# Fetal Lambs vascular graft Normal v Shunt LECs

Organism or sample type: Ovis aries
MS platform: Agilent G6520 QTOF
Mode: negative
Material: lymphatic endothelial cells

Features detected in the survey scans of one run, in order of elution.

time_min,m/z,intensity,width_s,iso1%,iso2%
33.44,1186.149,8.8e2,257,-,-
33.46,436.866,1.2e3,10,-,-
33.46,277.203,9.4e2,39,-,-
33.46,249.147,9.2e2,8,-,-
33.47,192.993,2.3e3,54,-,-
33.47,339.199,1.2e3,67,-,-
33.47,882.999,1.1e3,35,40,-
33.47,252.903,1.1e3,57,-,-
33.49,286.910,1.0e3,19,-,-
33.51,121.037,1.3e3,8,-,-
33.51,258.921,1.1e3,14,-,-
33.51,361.011,9.4e2,16,-,-
33.52,208.935,9.0e2,47,-,-
33.54,254.900,1.8e3,46,15,-
33.56,402.973,9.8e2,27,-,-
33.57,276.944,1.5e3,9,-,-
33.57,116.960,1.3e3,12,-,-
33.57,436.860,1.2e3,6,-,-
33.57,171.101,9.8e2,7,-,-
33.57,323.009,9.5e2,14,-,-
33.59,194.888,1.7e3,16,-,-
33.59,194.934,1.3e3,26,-,-
33.61,223.022,1.0e3,53,-,-
33.62,445.190,1.2e3,32,-,-
33.62,691.981,1.1e3,9,-,-
33.62,295.228,9.0e2,65,-,-
33.64,470.884,8.9e2,16,-,-
33.66,277.205,8.9e2,7,-,-
33.67,177.041,1.1e3,10,-,-
33.69,284.267,1.8e3,80,-,-
33.71,258.917,1.1e3,11,-,-
33.72,243.970,1.2e3,21,-,-
33.72,258.921,1.1e3,33,-,-
33.74,233.043,1.5e3,10,-,-
33.74,424.835,1.1e3,16,-,-
33.74,406.863,9.4e2,47,-,-
33.74,187.007,8.9e2,14,-,-
33.74,220.924,8.8e2,17,-,-
33.77,291.199,1.7e3,212,-,-
33.77,436.860,1.4e3,7,-,-
33.79,187.003,9.8e2,9,-,-
33.79,544.961,9.4e2,61,-,-
33.79,165.001,9.3e2,15,-,-
33.82,342.960,9.8e2,30,-,-
33.84,605.996,1.6e3,90,-,-
33.84,292.891,1.2e3,41,-,-
33.86,233.047,1.6e3,12,-,-
33.86,361.006,9.3e2,19,-,-
33.87,121.035,1.4e3,66,-,-
33.87,436.861,1.4e3,24,-,-
33.87,258.918,1.2e3,11,-,-
33.89,276.946,1.6e3,61,-,-
33.89,161.003,9.5e2,30,-,-
33.91,241.217,1.2e3,66,-,-
33.92,220.924,1.1e3,9,-,-
33.92,181.004,9.6e2,13,-,-
33.96,412.845,1.3e3,22,-,-
33.97,1176.232,9.3e2,84,-,-
34.01,247.057,1.1e3,12,-,-
34.01,286.914,8.9e2,23,-,-
34.02,436.856,1.2e3,13,-,-
34.04,187.008,1.2e3,22,-,-
34.04,434.885,1.1e3,10,-,-
34.04,984.997,1.1e3,38,-,-
34.04,252.902,1.0e3,7,-,-
34.04,424.840,1.0e3,10,-,-
34.06,194.938,1.2e3,7,-,-
34.06,285.098,1.1e3,7,-,-
34.06,160.916,9.0e2,16,-,-
34.07,277.204,9.6e2,19,-,-
34.07,116.073,9.0e2,25,-,-
34.09,165.001,9.3e2,13,-,-
34.09,486.940,9.0e2,68,-,-
34.11,241.216,1.1e3,41,-,-
34.11,280.987,1.1e3,10,-,-
34.11,218.928,9.5e2,7,-,-
34.12,122.968,1.4e3,79,-,-
34.12,243.966,1.2e3,10,-,-
34.12,156.951,8.9e2,22,-,-
34.14,278.943,1.3e3,24,-,-
34.14,295.226,1.0e3,15,-,-
34.16,438.856,1.5e3,55,-,-
34.16,319.230,1.2e3,23,-,-
34.16,361.011,1.1e3,47,-,-
34.17,304.990,1.5e3,17,-,-
34.17,293.183,1.2e3,8,-,-
34.17,230.987,9.2e2,31,-,-
34.19,706.994,1.5e3,62,-,-
34.19,182.964,1.2e3,188,-,-
34.19,269.249,9.8e2,18,-,-
34.19,424.838,9.3e2,17,-,-
34.21,227.202,1.8e3,44,-,-
34.21,249.974,1.1e3,50,-,-
34.21,292.889,1.0e3,11,-,-
34.21,1032.980,9.0e2,71,-,-
34.22,194.885,1.5e3,29,-,-
34.22,406.866,1.0e3,57,-,-
34.22,202.029,9.2e2,34,-,-
34.26,323.012,1.2e3,17,-,-
34.26,247.056,1.0e3,17,-,-
34.27,252.902,1.2e3,30,-,-
34.27,171.102,1.0e3,19,-,-
34.29,233.044,1.9e3,45,-,-
34.29,412.843,1.0e3,10,-,-
34.29,285.100,9.2e2,8,-,-
34.32,208.934,9.9e2,52,-,-
34.32,440.858,9.4e2,8,-,-
34.34,201.111,1.3e3,32,-,-
34.34,280.976,1.0e3,14,-,-
34.36,243.970,1.4e3,13,-,-
34.37,323.007,1.1e3,15,-,-
34.37,295.230,9.1e2,37,-,-
34.37,262.929,9.0e2,11,-,-
34.39,807.983,1.0e3,11,-,-
34.41,297.243,9.0e2,21,-,-
34.44,187.005,1.2e3,19,-,-
34.44,293.183,1.1e3,4,-,-
34.46,305.217,1.6e3,139,-,-
34.46,256.898,1.3e3,51,-,-
34.47,292.890,1.2e3,13,-,-
34.51,235.181,9.9e2,29,-,-
34.51,171.102,9.5e2,9,-,-
34.52,196.879,1.3e3,37,-,-
34.54,193.032,2.0e3,10,-,-
34.54,194.890,1.6e3,9,-,-
34.57,194.936,1.2e3,17,-,-
34.60,412.839,1.1e3,29,-,-
34.65,438.854,1.2e3,21,-,-
34.65,174.956,1.1e3,49,-,-
34.67,342.959,1.1e3,45,-,-
34.79,258.916,1.3e3,14,-,-
34.79,285.101,1.1e3,16,-,-
34.79,161.004,9.2e2,19,-,-
34.80,410.859,1.4e3,10,-,-
34.82,414.827,9.1e2,15,-,-
34.87,203.002,1.4e3,9,-,-
34.90,277.204,9.1e2,4,-,-
34.92,247.056,1.1e3,17,-,-
